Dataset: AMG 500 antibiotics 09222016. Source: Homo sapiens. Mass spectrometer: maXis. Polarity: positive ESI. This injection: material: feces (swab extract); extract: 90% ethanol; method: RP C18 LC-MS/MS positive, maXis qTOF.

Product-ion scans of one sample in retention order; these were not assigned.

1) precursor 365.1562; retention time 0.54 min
305.156(57)|363.160(999)|365.157(931)

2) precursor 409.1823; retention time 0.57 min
105.935(5)|121.066(7)|124.087(6)|129.894(8)|136.076(8)|154.094(7)|160.084(5)|188.063(5)|188.920(8)|189.222(7)|190.058(7)|206.152(5)|210.149(7)|211.071(6)|217.004(6)|218.077(7)|218.100(6)|228.922(6)|231.086(9)|256.988(6)|273.008(6)|276.155(9)|300.167(7)|302.068(5)|314.081(6)|319.717(9)|320.059(6)|323.954(10)|335.128(6)|349.184(30)|350.182(7)|357.114(7)|358.226(5)|407.100(9)|407.188(247)|409.182(999)

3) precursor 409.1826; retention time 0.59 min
84.082(9)|121.070(6)|172.077(6)|188.071(6)|215.900(6)|347.212(6)|349.184(19)|351.147(9)|382.269(6)|407.188(261)|409.182(999)

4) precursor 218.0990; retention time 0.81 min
79.055(212)|84.962(182)|97.064(100)|102.974(176)|113.036(388)|117.061(182)|122.040(835)|124.994(223)|126.090(229)|127.053(94)|135.004(200)|142.104(141)|143.035(141)|144.080(917)|146.999(247)|152.055(71)|155.021(217)|157.018(176)|157.049(182)|160.075(141)|161.044(323)|161.063(717)|163.036(112)|170.069(864)|171.038(370)|171.092(212)|173.075(341)|176.097(194)|179.056(229)|189.048(600)|192.007(147)|195.064(212)|207.050(999)

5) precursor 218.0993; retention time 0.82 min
84.078(85)|97.059(135)|113.036(552)|120.909(56)|122.042(273)|128.987(128)|144.079(999)|145.084(112)|146.087(131)|146.995(131)|153.012(128)|155.063(151)|156.074(72)|156.107(69)|156.934(89)|161.011(138)|161.040(115)|161.063(539)|162.000(53)|165.004(223)|170.068(227)|171.034(151)|179.022(210)|179.056(66)|180.026(85)|189.041(82)|199.064(115)|200.072(92)|200.107(99)|207.053(969)

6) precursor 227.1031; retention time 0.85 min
86.098(40)|114.971(25)|116.962(59)|126.023(45)|127.966(35)|131.973(40)|139.054(54)|139.963(49)|145.012(47)|159.006(48)|161.025(77)|161.066(95)|163.030(88)|165.051(42)|174.078(49)|177.017(105)|179.153(28)|180.108(44)|181.941(26)|183.078(58)|191.060(35)|193.163(38)|195.024(49)|195.050(33)|198.041(24)|199.045(37)|205.011(32)|205.093(59)|207.045(53)|209.009(50)|209.130(42)|213.042(48)|227.105(999)

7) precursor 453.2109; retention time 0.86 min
291.086(25)|393.212(41)|451.216(508)|453.210(999)

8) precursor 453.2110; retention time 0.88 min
393.209(43)|451.217(612)|453.210(999)

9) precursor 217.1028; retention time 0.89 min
83.052(170)|84.960(93)|94.897(89)|102.967(82)|117.058(61)|126.092(41)|129.042(57)|132.078(32)|136.077(82)|143.071(86)|144.081(552)|145.085(177)|154.096(59)|155.074(52)|170.066(123)|179.061(120)|181.066(54)|207.049(125)|217.105(999)

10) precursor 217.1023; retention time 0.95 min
96.045(109)|98.099(101)|126.089(113)|129.057(105)|143.076(154)|144.077(999)|145.083(105)|148.062(128)|150.981(83)|153.014(116)|155.060(195)|157.959(113)|173.080(252)|174.085(94)|202.947(79)|217.104(969)

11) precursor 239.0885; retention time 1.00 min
84.081(106)|87.043(83)|89.060(74)|101.062(106)|105.078(122)|120.085(157)|123.083(112)|131.975(77)|160.038(138)|164.065(93)|167.031(61)|176.125(150)|179.112(90)|191.070(48)|199.028(48)|214.929(102)|216.033(90)|239.091(999)

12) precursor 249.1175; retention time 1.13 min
89.057(79)|110.047(26)|118.970(40)|132.102(49)|134.062(59)|134.967(62)|135.123(62)|148.069(70)|161.066(166)|163.023(21)|175.086(51)|186.078(91)|186.115(55)|189.038(49)|195.015(59)|205.001(40)|207.050(151)|207.202(23)|210.125(68)|225.140(66)|227.096(81)|233.061(47)|239.048(102)|241.857(32)|249.117(999)

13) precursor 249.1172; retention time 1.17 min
84.958(62)|85.065(82)|100.993(135)|108.086(109)|127.099(51)|138.054(80)|139.047(33)|145.024(71)|161.064(221)|167.972(60)|179.027(69)|181.037(62)|185.989(55)|186.936(35)|187.038(95)|195.138(82)|204.176(71)|205.089(100)|212.162(71)|218.017(62)|225.065(86)|227.113(93)|233.067(42)|236.953(44)|249.117(999)

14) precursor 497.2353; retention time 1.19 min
249.064(21)|251.026(30)|303.170(19)|437.232(166)|438.239(41)|439.246(36)|495.242(910)|497.236(999)

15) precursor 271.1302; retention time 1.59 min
85.102(99)|121.040(127)|123.117(48)|152.059(76)|153.023(104)|153.046(53)|155.946(76)|156.023(71)|160.074(79)|161.063(198)|163.021(180)|175.032(79)|181.031(183)|183.074(107)|183.150(119)|185.871(94)|189.041(51)|191.108(64)|205.092(64)|209.015(58)|213.013(64)|218.134(86)|225.064(74)|234.077(64)|251.083(280)|254.164(84)|255.166(94)|271.130(999)

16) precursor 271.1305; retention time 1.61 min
79.043(84)|89.059(37)|90.052(72)|95.083(91)|99.028(77)|119.003(75)|122.057(72)|123.123(109)|128.945(37)|140.085(77)|143.001(107)|158.997(58)|159.965(70)|161.020(79)|161.064(154)|162.062(68)|163.026(98)|163.150(105)|179.961(61)|180.077(49)|181.036(126)|183.074(75)|189.043(93)|192.018(77)|197.796(44)|207.052(116)|209.964(61)|223.048(51)|225.044(58)|233.071(49)|249.119(88)|251.082(123)|251.165(42)|253.086(63)|253.118(42)|271.129(999)

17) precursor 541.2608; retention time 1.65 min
143.983(29)|158.116(27)|170.001(25)|174.968(49)|177.112(23)|202.014(24)|207.018(24)|221.116(35)|228.132(22)|230.922(25)|240.125(21)|247.050(28)|257.156(32)|270.095(31)|296.102(22)|298.137(24)|321.941(24)|353.960(26)|356.245(27)|357.155(24)|359.185(24)|372.100(26)|377.707(42)|451.216(33)|452.921(24)|479.247(31)|480.986(23)|481.262(175)|482.266(83)|498.484(34)|507.501(27)|517.915(25)|536.806(36)|537.315(34)|539.268(852)|541.261(999)

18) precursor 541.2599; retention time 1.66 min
247.083(25)|257.088(28)|261.128(23)|290.053(21)|437.234(34)|442.651(20)|454.482(29)|481.259(185)|482.239(23)|482.262(26)|498.718(24)|539.266(999)|541.262(829)

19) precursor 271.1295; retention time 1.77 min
91.054(132)|100.989(67)|131.980(90)|148.120(106)|150.095(125)|152.996(96)|163.027(61)|164.009(112)|169.995(125)|173.001(67)|174.025(80)|174.990(77)|175.147(67)|179.022(80)|181.039(218)|183.074(103)|188.014(93)|205.094(125)|206.034(93)|207.056(138)|211.125(64)|214.086(106)|219.053(77)|225.078(122)|226.007(93)|227.054(100)|227.103(103)|229.963(109)|239.067(77)|248.012(96)|249.071(135)|249.945(96)|250.017(112)|251.075(151)|254.117(112)|271.131(999)

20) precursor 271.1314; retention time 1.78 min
91.056(69)|148.053(54)|149.010(45)|152.059(72)|161.064(74)|163.005(83)|163.023(49)|165.003(478)|171.025(65)|177.991(54)|178.946(45)|180.916(58)|181.013(58)|181.041(51)|182.979(49)|183.018(96)|183.074(65)|186.855(47)|190.047(49)|194.124(52)|205.093(134)|206.025(141)|207.057(257)|208.005(74)|209.056(67)|221.157(45)|226.047(103)|229.020(49)|241.763(47)|247.028(69)|249.118(188)|251.088(116)|253.225(62)|254.096(63)|269.251(58)|271.132(999)

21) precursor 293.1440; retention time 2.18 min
95.085(31)|118.999(31)|120.076(29)|131.073(28)|133.079(44)|137.045(56)|145.025(54)|146.020(29)|155.067(44)|157.018(31)|161.012(37)|161.034(28)|161.065(38)|162.022(43)|163.029(116)|164.029(42)|172.104(43)|174.072(37)|175.100(33)|181.036(83)|181.087(30)|183.077(129)|196.142(34)|201.111(35)|207.051(200)|225.062(82)|233.077(54)|248.131(40)|251.079(222)|256.095(37)|258.058(34)|269.113(51)|271.133(120)|276.223(42)|277.091(149)|293.143(999)

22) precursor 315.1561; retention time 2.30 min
86.098(17)|89.061(74)|103.074(14)|120.079(42)|124.994(14)|132.041(13)|133.049(16)|133.084(32)|137.011(13)|139.018(12)|143.052(12)|145.018(41)|160.060(13)|161.064(73)|163.029(86)|173.986(12)|181.037(72)|183.078(25)|188.068(15)|189.041(25)|199.054(13)|205.033(14)|205.092(17)|207.051(114)|217.097(22)|225.065(43)|227.105(18)|231.067(23)|233.066(52)|248.936(18)|251.080(113)|261.135(16)|265.167(13)|277.092(61)|293.138(27)|315.156(999)

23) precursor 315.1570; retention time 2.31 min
89.058(37)|98.971(15)|100.992(42)|120.079(29)|133.086(44)|139.052(22)|143.003(20)|144.082(28)|145.016(44)|148.057(26)|155.117(15)|161.065(91)|163.027(70)|171.036(17)|174.078(27)|177.112(14)|181.036(62)|185.068(13)|185.093(15)|189.041(41)|196.083(13)|207.054(102)|208.050(14)|223.042(13)|225.063(31)|227.101(21)|231.052(18)|233.069(94)|251.080(172)|252.080(15)|259.082(20)|277.097(27)|293.149(53)|311.317(20)|313.150(20)|315.158(999)

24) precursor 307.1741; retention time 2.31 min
87.043(138)|89.061(999)|90.064(170)|107.071(293)|123.086(145)|124.073(145)|126.045(134)|126.089(206)|128.069(127)|129.068(174)|132.084(141)|133.083(684)|138.057(159)|141.062(156)|142.048(156)|144.078(264)|146.039(195)|158.976(145)|162.085(156)|166.086(261)|173.105(174)|176.982(134)|177.108(290)|183.083(185)|209.128(141)|210.031(134)|221.151(192)|242.136(181)|244.113(145)|261.110(232)|277.122(174)|283.031(217)|283.167(177)|285.158(188)|286.150(181)|291.183(152)

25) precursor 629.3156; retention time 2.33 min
133.083(21)|569.317(155)|570.309(23)|627.319(999)|629.315(736)

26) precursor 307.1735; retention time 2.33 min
81.030(73)|89.059(999)|90.061(84)|100.079(84)|115.075(90)|118.091(79)|131.067(79)|133.083(326)|135.096(71)|136.073(120)|138.094(107)|144.076(171)|154.034(69)|166.086(94)|169.075(81)|170.069(88)|177.109(225)|188.103(178)|193.098(111)|197.055(90)|217.105(71)|219.089(73)|225.063(77)|246.116(133)|255.120(79)|258.054(101)|263.897(111)|274.083(71)|279.087(77)|280.139(79)|288.106(86)|289.155(131)|290.215(79)|291.177(105)|293.066(73)|305.160(124)

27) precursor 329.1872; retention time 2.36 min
80.055(44)|87.045(58)|89.059(999)|90.062(180)|107.070(35)|113.057(32)|116.069(33)|122.068(39)|125.084(48)|133.085(604)|135.103(47)|144.077(425)|155.099(34)|165.077(35)|166.091(110)|167.112(41)|173.105(34)|175.098(43)|177.111(268)|179.114(42)|183.086(36)|185.001(36)|189.106(46)|221.011(34)|221.137(86)|227.079(33)|232.119(42)|239.154(35)|283.172(83)|283.948(35)|284.176(34)|285.137(32)|286.285(36)|287.147(41)|311.246(51)|329.185(102)

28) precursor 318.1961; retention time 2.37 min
80.054(135)|87.045(47)|89.059(999)|90.065(68)|102.067(165)|107.069(25)|111.074(45)|119.085(21)|124.081(86)|133.085(581)|134.088(41)|146.090(33)|155.097(59)|168.108(23)|177.110(141)|178.113(38)|195.111(27)|283.175(33)

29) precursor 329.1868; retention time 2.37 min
83.053(22)|87.042(35)|89.060(999)|90.065(84)|95.050(23)|105.070(24)|107.071(97)|133.086(445)|134.090(75)|137.073(32)|140.064(26)|143.906(30)|144.076(114)|146.096(30)|147.047(22)|151.101(23)|156.104(28)|164.070(34)|166.089(95)|173.076(49)|177.109(267)|183.153(51)|184.079(25)|188.103(83)|199.091(22)|210.115(84)|219.073(31)|221.139(56)|264.042(24)|283.173(107)|286.268(25)|297.208(28)|309.201(22)|327.169(38)|327.221(27)

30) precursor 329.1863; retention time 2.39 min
84.083(54)|87.045(45)|89.058(999)|90.062(47)|91.043(45)|95.047(49)|117.038(54)|122.062(73)|126.088(89)|133.084(747)|144.076(306)|165.070(70)|166.092(212)|169.068(59)|173.063(42)|177.110(337)|178.111(47)|188.098(45)|191.075(43)|198.079(58)|209.106(54)|211.144(50)|216.992(66)|221.137(177)|233.070(43)|261.130(50)|267.144(42)|283.143(54)|283.172(63)|284.124(54)|287.019(46)|311.085(49)|327.132(128)|327.208(69)

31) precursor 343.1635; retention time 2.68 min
81.070(71)|85.085(65)|95.084(109)|119.087(63)|120.048(63)|122.985(85)|131.088(87)|133.109(121)|137.019(71)|145.077(83)|148.112(58)|149.095(80)|151.035(65)|151.965(85)|165.084(89)|168.074(74)|177.099(83)|181.070(83)|181.098(67)|190.091(60)|194.082(69)|199.997(71)|205.079(65)|207.139(62)|209.055(98)|225.166(107)|230.104(67)|270.081(80)|295.078(71)|297.031(60)|297.158(111)|315.179(62)|341.123(105)|341.158(158)|341.208(109)|343.166(999)

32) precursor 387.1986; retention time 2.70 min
81.069(34)|86.096(32)|137.063(39)|155.061(44)|160.130(31)|164.048(36)|164.105(35)|172.094(31)|174.099(31)|190.087(34)|192.061(34)|195.136(32)|196.132(34)|200.087(86)|206.159(31)|209.060(35)|209.110(39)|210.063(75)|211.081(66)|214.125(34)|220.049(51)|225.101(38)|227.127(42)|230.083(40)|245.046(32)|255.070(35)|269.098(32)|281.084(44)|323.142(31)|327.177(36)|341.102(62)|369.098(36)|379.179(32)|385.176(86)|385.213(50)|387.199(999)

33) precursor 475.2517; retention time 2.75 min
82.076(22)|86.096(31)|89.061(53)|98.099(21)|99.084(23)|102.067(32)|111.070(31)|115.075(34)|120.048(21)|124.082(39)|133.086(70)|162.092(31)|175.112(22)|177.113(28)|187.106(21)|190.123(27)|209.074(24)|213.092(37)|230.140(26)|255.139(21)|261.127(27)|272.087(29)|287.146(23)|298.172(22)|346.184(26)|349.108(23)|350.126(21)|350.159(31)|385.096(25)|411.203(28)|413.170(22)|472.207(56)|472.264(40)|473.217(21)|473.300(34)|475.250(999)

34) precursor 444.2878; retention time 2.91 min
133.086(27)|142.026(999)|143.030(30)|143.107(323)|425.271(26)|444.288(32)

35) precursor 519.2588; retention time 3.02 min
95.049(404)|133.086(226)|142.076(329)|155.088(387)|159.078(370)|162.065(215)|169.066(219)|171.119(284)|175.145(267)|185.134(215)|197.096(229)|199.114(366)|201.128(287)|205.097(250)|210.109(280)|217.101(431)|223.141(298)|229.117(219)|235.149(267)|261.148(325)|307.203(270)|311.222(263)|335.196(243)|345.145(352)|353.215(222)|363.194(380)|377.211(342)|381.199(537)|399.214(999)|423.211(267)|424.222(243)|459.231(349)|516.238(270)|516.341(219)|517.285(681)|519.265(222)

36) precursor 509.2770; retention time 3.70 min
89.060(38)|95.085(21)|98.983(29)|113.059(31)|116.063(27)|119.086(29)|133.101(26)|145.103(36)|147.116(42)|159.117(31)|161.129(29)|165.092(24)|177.111(29)|195.006(22)|203.186(20)|205.053(27)|219.211(23)|247.096(30)|271.172(23)|288.997(27)|338.791(22)|429.319(999)|430.320(203)|449.210(24)|455.312(21)|460.167(60)|461.166(21)|462.160(21)

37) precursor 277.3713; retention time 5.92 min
79.087(26)|81.068(56)|81.105(40)|83.084(28)|91.094(44)|95.090(999)|95.126(59)|96.096(77)|105.113(22)|109.111(28)|123.135(29)|133.157(24)|137.154(26)|161.199(22)|179.203(20)

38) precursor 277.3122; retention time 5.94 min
81.052(25)|81.087(23)|83.103(18)|91.073(14)|95.069(571)|95.105(22)|96.074(24)|109.125(19)|119.111(12)|277.312(999)

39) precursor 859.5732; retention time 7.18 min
109.096(9)|121.100(9)|133.103(8)|155.105(9)|158.902(7)|165.095(8)|171.131(12)|199.171(11)|227.202(71)|228.203(21)|283.262(14)|300.250(8)|417.327(7)|436.377(7)|442.284(7)|458.271(7)|487.316(13)|501.302(9)|545.321(14)|603.964(7)|615.472(8)|633.382(24)|659.402(21)|661.421(10)|724.426(8)|749.462(8)|798.552(7)|854.666(8)|855.620(97)|855.676(146)|856.625(32)|856.671(29)|856.797(7)|857.613(18)|857.675(11)|859.576(999)

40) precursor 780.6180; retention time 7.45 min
171.138(58)|199.169(16)|227.200(475)|228.203(72)|255.233(10)|283.265(31)|359.288(17)|780.618(999)
